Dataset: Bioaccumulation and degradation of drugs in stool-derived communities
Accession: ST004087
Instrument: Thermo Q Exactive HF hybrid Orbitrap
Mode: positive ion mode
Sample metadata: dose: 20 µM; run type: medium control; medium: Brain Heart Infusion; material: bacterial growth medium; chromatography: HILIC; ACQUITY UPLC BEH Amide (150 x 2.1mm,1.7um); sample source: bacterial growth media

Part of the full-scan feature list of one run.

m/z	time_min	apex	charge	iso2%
358.1875	2.00	4.7e5	-	-
271.1444	2.00	4.5e5	-	-
124.0673	2.00	4.4e5	-	-
81.0452	2.00	4.4e5	-	-
390.2237	2.00	4.2e5	-	-
839.5232	2.00	4.2e5	-	-
871.4928	2.00	4.1e5	-	-
280.9957	2.00	3.9e5	-	-
219.1241	2.00	3.9e5	-	-
279.1595	2.00	3.6e5	-	-
184.1445	2.00	3.4e5	-	-
247.1190	2.01	1.6e6	-	-
572.3454	2.01	6.4e5	-	-
588.4339	2.01	6.4e5	-	-
116.1072	2.01	5.1e5	-	-
199.1190	2.01	4.6e5	-	-
200.1030	2.02	3.2e6	1	-
740.4557	2.02	3.0e6	1	10
627.3172	2.02	1.3e6	1	-
196.0969	2.02	1.1e6	-	-
310.1876	2.02	9.1e5	-	-
554.3300	2.02	7.9e5	-	-
671.4129	2.02	7.5e5	-	-
217.1296	2.02	7.4e5	-	-
607.3200	2.02	6.2e5	-	-
678.3973	2.02	3.4e5	-	-
223.0938	2.02	4.1e6	-	-
419.2152	2.02	2.4e6	1	-
239.1391	2.02	1.4e6	-	-
221.1285	2.02	6.8e5	-	-
429.3074	2.02	6.1e5	1	-
283.1652	2.02	4.2e5	-	-
241.1006	2.02	3.5e5	-	-
612.3517	2.02	3.5e5	-	-
148.0605	2.02	3.4e5	-	-
303.2392	2.03	3.3e6	1	-
216.0980	2.03	2.7e6	1	-
61.2959	2.03	2.0e6	-	-
374.1712	2.03	1.7e6	1	-
61.2969	2.03	1.5e6	-	-
163.1231	2.03	1.4e6	-	-
328.1659	2.03	1.1e6	1	-
127.0868	2.03	1.1e6	-	-
246.1835	2.03	1.1e6	-	-
584.3210	2.03	1.1e6	1	-
561.3134	2.03	9.0e5	1	-
287.1424	2.03	8.4e5	-	-
345.1109	2.03	7.5e5	-	-
366.2250	2.03	6.8e5	-	-
267.1688	2.03	5.5e5	-	-
113.0478	2.03	5.5e5	-	-
152.0707	2.03	5.3e5	-	-
408.2493	2.03	5.3e5	-	-
453.2826	2.03	5.1e5	-	-
434.2767	2.03	4.5e5	-	-
165.1135	2.03	4.5e5	-	-
199.0714	2.03	4.3e5	-	-
470.2615	2.03	3.5e5	-	-
452.2507	2.04	1.8e6	1	-
362.1936	2.04	1.3e6	-	-
531.3293	2.04	9.6e5	-	-
327.2393	2.04	8.3e5	-	-
644.4132	2.04	7.6e5	-	-
692.3980	2.04	6.9e5	1	-
259.1289	2.04	6.0e5	-	-
240.1020	2.04	5.1e5	-	-
717.4562	2.04	4.7e5	-	-
137.0711	2.04	4.2e5	-	-
118.3172	2.04	3.9e5	-	-
417.2499	2.04	3.9e5	-	-
289.2235	2.04	3.8e5	-	-
410.2102	2.04	3.2e5	-	-
378.2390	2.04	3.3e6	1	-
228.1708	2.04	1.7e6	-	-
540.3757	2.04	1.1e6	1	-
401.2762	2.04	1.1e6	-	-
332.2081	2.04	8.6e5	-	-
348.1557	2.04	7.9e5	-	-
166.1340	2.04	7.8e5	-	-
98.8298	2.04	3.7e5	-	-
228.1232	2.04	3.6e5	-	-
98.0604	2.04	3.4e5	-	-
244.0971	2.04	3.3e5	-	-
496.3240	2.05	1.0e6	-	-
303.1340	2.05	9.1e5	-	-
251.1139	2.05	4.6e5	-	-
249.0906	2.06	1.5e6	-	-
445.2447	2.06	1.1e6	2	-
158.0813	2.06	5.6e5	-	-
126.0775	2.06	5.2e5	-	-
523.3606	2.06	4.6e5	-	-
225.1599	2.06	4.4e5	-	-
316.1868	2.06	3.4e5	-	-
268.1293	2.07	2.4e6	-	-
498.3289	2.07	2.3e6	1	-
131.1180	2.07	1.9e6	-	-
213.1235	2.07	1.3e6	-	-
232.1182	2.07	1.2e6	-	-
228.0979	2.07	7.4e5	-	-
678.4192	2.07	6.5e5	1	-
101.0713	2.07	6.4e5	-	-
301.2485	2.07	6.3e5	-	-
392.1816	2.07	5.8e5	-	-
324.1455	2.07	5.7e5	-	-
233.0591	2.07	5.4e5	-	-
435.2606	2.07	4.6e5	-	-
684.3719	2.07	4.5e5	-	-
429.2348	2.07	4.2e5	-	-
538.3603	2.07	4.1e5	-	-
180.1020	2.07	3.6e5	-	-
240.1232	2.07	3.3e5	-	-
296.1971	2.07	3.3e5	-	-
212.1476	2.07	3.3e5	-	-
140.0707	2.07	2.6e6	-	-
113.0712	2.07	1.8e6	-	-
151.0867	2.07	1.4e6	-	-
174.1238	2.07	1.3e6	-	-
155.1180	2.07	1.2e6	-	-
282.1926	2.07	1.0e6	-	-
359.2080	2.07	8.2e5	-	-
154.1088	2.07	6.1e5	-	-
157.0973	2.07	5.2e5	-	-
358.1433	2.07	5.0e5	-	-
243.0801	2.07	4.0e5	-	-
411.2243	2.07	3.6e5	-	-
635.3295	2.07	3.5e5	-	-
436.2198	2.07	3.4e5	-	-
171.1129	2.08	3.0e6	1	-
377.1457	2.08	2.3e6	1	-
239.0850	2.08	1.1e6	-	-
238.1188	2.08	9.8e5	-	-
106.0866	2.08	7.9e5	-	-
270.2177	2.08	7.8e5	-	-
414.2237	2.08	6.9e5	-	-
532.3135	2.08	6.1e5	-	-
185.1285	2.08	5.3e5	-	-
273.1444	2.08	4.5e5	-	-
352.1657	2.08	3.4e5	-	-
314.0919	2.09	3.5e6	1	-
273.1268	2.09	2.6e6	-	-
60.0450	2.09	2.4e6	-	-
210.1126	2.09	1.5e6	-	-
319.1655	2.09	1.3e6	1	-
172.0969	2.09	1.1e6	-	-
143.1180	2.09	8.9e5	-	-
415.2916	2.09	8.7e5	-	-
708.4301	2.09	4.6e5	-	-
150.0662	2.09	4.5e5	-	-
128.0708	2.09	4.4e5	-	-
459.2636	2.09	3.7e5	-	-
539.2539	2.09	3.6e5	-	-
288.1013	2.09	3.5e5	-	-
176.1283	2.09	1.2e6	-	-
252.1820	2.09	1.1e6	-	-
337.2236	2.09	6.7e5	-	-
355.1868	2.09	4.3e5	-	-
138.1027	2.09	3.4e5	-	-
60.0643	2.10	1.5e6	-	-
388.2919	2.10	1.3e6	-	-
199.1442	2.10	1.1e6	-	-
147.0765	2.10	7.2e5	-	-
301.2234	2.10	6.9e5	-	-
154.0976	2.10	5.9e5	-	-
133.1054	2.10	4.5e5	-	-
280.1660	2.10	4.1e5	-	-
400.2921	2.10	3.9e5	-	-
244.1292	2.10	3.6e5	-	-
205.0972	2.10	3.3e5	-	-
132.1132	2.11	4.6e6	-	-
269.0883	2.11	3.7e6	1	-
485.3450	2.11	3.3e6	1	-
231.1165	2.11	2.6e6	-	-
564.3507	2.11	2.4e6	1	-
443.2503	2.11	1.5e6	-	-
159.1128	2.11	1.3e6	-	-
215.1391	2.11	1.1e6	-	-
673.3194	2.11	1.1e6	1	-
449.2744	2.11	9.6e5	-	-
447.2604	2.11	9.3e5	-	-
218.1387	2.11	5.7e5	-	-
60.0579	2.11	5.2e5	-	-
215.0857	2.11	3.7e5	-	-
110.0715	2.12	2.4e6	-	-
503.1998	2.12	2.2e6	-	-
234.1120	2.12	1.5e6	-	-
256.2025	2.12	1.3e6	-	-
213.0873	2.12	1.2e6	-	-
82.0536	2.12	1.2e6	-	-
576.3504	2.12	9.2e5	-	-
247.1290	2.12	5.8e5	-	-
154.0742	2.12	3.9e5	-	-
722.3982	2.12	3.5e5	-	-
305.1497	2.12	3.4e5	-	-
407.2388	2.12	3.1e6	1	-
257.1007	2.12	1.9e6	-	-
562.3350	2.12	1.6e6	1	-
150.0775	2.12	1.1e6	-	-
207.1239	2.12	1.1e6	-	-
649.3324	2.12	1.1e6	1	-
314.1790	2.12	8.0e5	-	-
482.2979	2.12	7.0e5	-	-
261.1448	2.12	6.4e5	-	-
185.0921	2.12	6.2e5	-	-
81.0457	2.12	6.2e5	-	-
226.1185	2.12	4.6e5	-	-
385.2084	2.12	4.5e5	-	-
92.0373	2.12	4.3e5	-	-
134.1178	2.12	4.1e5	-	-
249.1602	2.12	3.9e5	-	-
327.1413	2.12	3.6e5	-	-
330.2292	2.12	3.6e5	-	-
238.1916	2.13	2.4e6	1	-
271.1652	2.13	1.1e6	-	-
694.4155	2.13	9.7e5	-	-
287.1712	2.13	8.4e5	-	-
69.7046	2.13	7.4e5	-	-
394.2338	2.13	4.9e5	-	-
79.0201	2.13	4.4e5	-	-
357.2286	2.14	4.0e6	1	-
195.1606	2.14	3.3e6	1	-
83.0495	2.14	2.6e6	-	-
169.0972	2.14	2.5e6	-	-
344.1819	2.14	1.5e6	-	-
164.1363	2.14	8.4e5	-	-
233.1033	2.14	7.6e5	-	-
431.2322	2.14	6.5e5	1	-
544.3139	2.14	6.1e5	-	-
350.2071	2.14	6.0e5	-	-
67.5485	2.14	5.3e5	-	-
364.2229	2.14	4.8e5	-	-
387.2601	2.14	4.6e5	-	-
665.3060	2.14	4.4e5	-	-
589.3445	2.14	4.2e5	-	-
238.1552	2.14	3.3e5	-	-
304.1768	2.14	4.1e6	-	-
324.1457	2.14	3.0e6	-	-
224.1759	2.14	2.5e6	-	-
297.1269	2.14	2.5e6	-	-
528.2490	2.14	1.8e6	-	-
207.1130	2.14	1.2e6	-	-
790.4125	2.14	8.8e5	1	-
754.4501	2.14	8.3e5	-	-
67.5474	2.14	7.8e5	-	-
271.1894	2.14	7.2e5	-	-
273.1448	2.14	6.8e5	-	-
196.1162	2.14	6.5e5	-	-
176.0819	2.14	5.6e5	-	-
137.0710	2.14	5.6e5	-	-
289.1661	2.14	5.4e5	-	-
538.2745	2.14	4.9e5	-	-
266.1024	2.14	4.0e5	-	-
202.1551	2.15	1.1e6	-	-
680.3985	2.15	6.7e5	1	-
118.0977	2.15	6.5e5	-	-
497.3451	2.15	5.1e5	-	-
275.1059	2.15	5.0e5	-	-
98.0716	2.15	4.7e5	-	-
294.1674	2.16	1.7e6	-	-
235.0931	2.16	1.2e6	-	-
214.1071	2.16	8.5e5	-	-
102.0916	2.16	4.7e5	-	-
273.2177	2.16	3.9e5	-	-
293.1721	2.16	3.3e6	-	-
235.0505	2.16	3.1e6	-	-
235.1826	2.16	2.6e6	-	-
550.3352	2.16	1.2e6	1	-
234.1113	2.16	1.1e6	-	-
335.0438	2.16	1.1e6	-	-
117.1024	2.16	1.0e6	-	-
673.4030	2.16	9.9e5	-	-
273.0746	2.16	8.6e5	-	-
479.2868	2.16	8.0e5	-	-
82.0536	2.16	7.7e5	-	-
217.1546	2.16	7.6e5	-	-
386.2761	2.16	6.3e5	-	-
346.1608	2.16	6.2e5	-	-
507.2087	2.16	4.9e5	-	-
473.2764	2.16	4.5e5	-	-
546.3271	2.16	4.1e5	-	-
512.3444	2.16	4.0e5	-	-
414.1873	2.16	3.5e5	-	-
725.3984	2.17	3.7e6	1	-
524.3445	2.17	3.2e6	1	-
229.1549	2.17	1.5e6	-	-
173.1285	2.17	1.3e6	-	-
76.0762	2.17	1.2e6	-	-
513.2687	2.17	1.1e6	-	-
549.3397	2.17	9.3e5	-	-
126.0663	2.17	8.3e5	-	-
374.2760	2.17	8.2e5	-	-
235.0840	2.17	7.7e5	-	-
158.0965	2.17	6.8e5	-	-
223.1443	2.17	6.3e5	-	-
758.4558	2.17	5.1e5	-	-
224.1507	2.17	4.9e5	-	-
253.1185	2.17	4.7e5	-	-
630.3632	2.17	4.5e5	-	-
255.1339	2.17	3.9e5	-	-
400.2633	2.17	3.6e5	-	-
122.8198	2.17	3.5e5	-	-
386.1684	2.18	2.5e6	-	-
631.3199	2.18	2.4e6	-	-
581.3662	2.18	1.7e6	1	-
657.3972	2.18	1.3e6	1	-
282.1563	2.18	1.3e6	-	-
732.4658	2.18	9.8e5	-	-
422.2400	2.18	8.0e5	-	-
616.3818	2.18	5.2e5	-	-
171.1128	2.18	4.8e5	-	-
408.2472	2.18	4.4e5	-	-
553.2986	2.18	3.5e5	-	-
220.1082	2.18	3.3e5	-	-
329.2073	2.18	3.3e5	-	-
393.2357	2.19	4.2e6	-	-
276.1708	2.19	4.1e6	1	-
221.1034	2.19	2.3e6	-	-
602.3661	2.19	1.0e6	-	-
327.0082	2.19	8.0e5	-	-
461.2429	2.19	6.5e5	-	-
253.1546	2.19	5.0e5	-	-
314.1487	2.19	4.8e5	-	-
498.3284	2.19	4.7e5	-	-
60.5469	2.19	4.4e5	-	-
336.1379	2.19	4.0e5	-	-
360.1950	2.19	3.1e6	1	-
207.0878	2.19	3.0e6	-	-
638.3876	2.19	2.2e6	-	-
303.1062	2.19	2.1e6	-	-
305.1499	2.19	1.4e6	-	-
259.1653	2.19	1.3e6	-	-
326.1711	2.19	1.2e6	-	-
399.2598	2.19	1.1e6	-	-
378.1659	2.19	1.1e6	-	-
618.3606	2.19	9.6e5	-	-
225.1597	2.19	9.4e5	-	-
315.1915	2.19	8.6e5	-	-
433.2448	2.19	8.5e5	1	-
241.1546	2.19	8.1e5	-	-
399.2729	2.19	7.6e5	-	-
413.2756	2.19	7.4e5	-	-
414.2349	2.19	7.3e5	-	-
172.9564	2.19	7.3e5	-	-
349.1760	2.19	7.1e5	-	-
321.1445	2.19	6.6e5	-	-
240.1230	2.19	6.2e5	-	-
519.2927	2.19	6.1e5	-	-
289.2236	2.19	5.9e5	-	-
477.2710	2.19	5.8e5	-	-
60.5459	2.19	5.7e5	-	-
228.0689	2.19	5.5e5	-	-
181.0720	2.19	5.4e5	-	-
243.1834	2.19	4.8e5	-	-
724.4003	2.19	4.8e5	-	-
317.1707	2.19	4.8e5	-	-
170.0812	2.19	4.3e5	-	-
271.1403	2.19	4.2e5	-	-
267.1160	2.19	4.1e5	-	-
213.1234	2.20	4.4e6	1	-
455.2617	2.20	4.2e6	-	-
229.0642	2.20	4.1e6	1	-
251.1140	2.20	3.6e6	-	-
115.0868	2.20	3.2e6	-	-
185.1285	2.20	2.2e6	-	-
153.0540	2.20	2.1e6	-	-
376.1604	2.20	1.9e6	-	-
258.1086	2.20	1.6e6	-	-
461.3335	2.20	1.5e6	-	-
181.0972	2.20	1.4e6	-	-
271.1651	2.20	1.4e6	-	-
346.2339	2.20	1.3e6	-	-
268.1040	2.20	1.3e6	-	-
210.1601	2.20	1.3e6	-	-
225.0870	2.20	1.2e6	-	-
236.1758	2.20	1.1e6	-	-
547.2977	2.20	9.9e5	1	-
182.0813	2.20	9.8e5	-	-
233.1760	2.20	9.2e5	-	-
210.1353	2.20	8.7e5	-	-
358.2086	2.20	8.2e5	-	-
428.2503	2.20	8.1e5	1	-
355.1612	2.20	8.1e5	-	-
351.2023	2.20	7.7e5	-	-
99.3006	2.20	6.6e5	-	-
135.0302	2.20	6.4e5	-	-
279.1011	2.20	6.2e5	-	-
145.1336	2.20	5.7e5	-	-
436.2188	2.20	5.7e5	-	-
210.1110	2.20	5.6e5	-	-
62.0357	2.20	5.6e5	-	-
419.1896	2.20	5.5e5	-	-
228.1345	2.20	5.3e5	-	-
314.2076	2.20	5.1e5	-	-
282.1813	2.20	5.0e5	-	-
170.0924	2.20	5.0e5	-	-
99.3026	2.20	4.6e5	-	-
441.2460	2.20	4.3e5	-	-
720.3808	2.20	4.2e5	-	-
286.1760	2.20	3.9e5	-	-
415.2190	2.20	3.7e5	-	-
62.0367	2.20	3.3e5	-	-
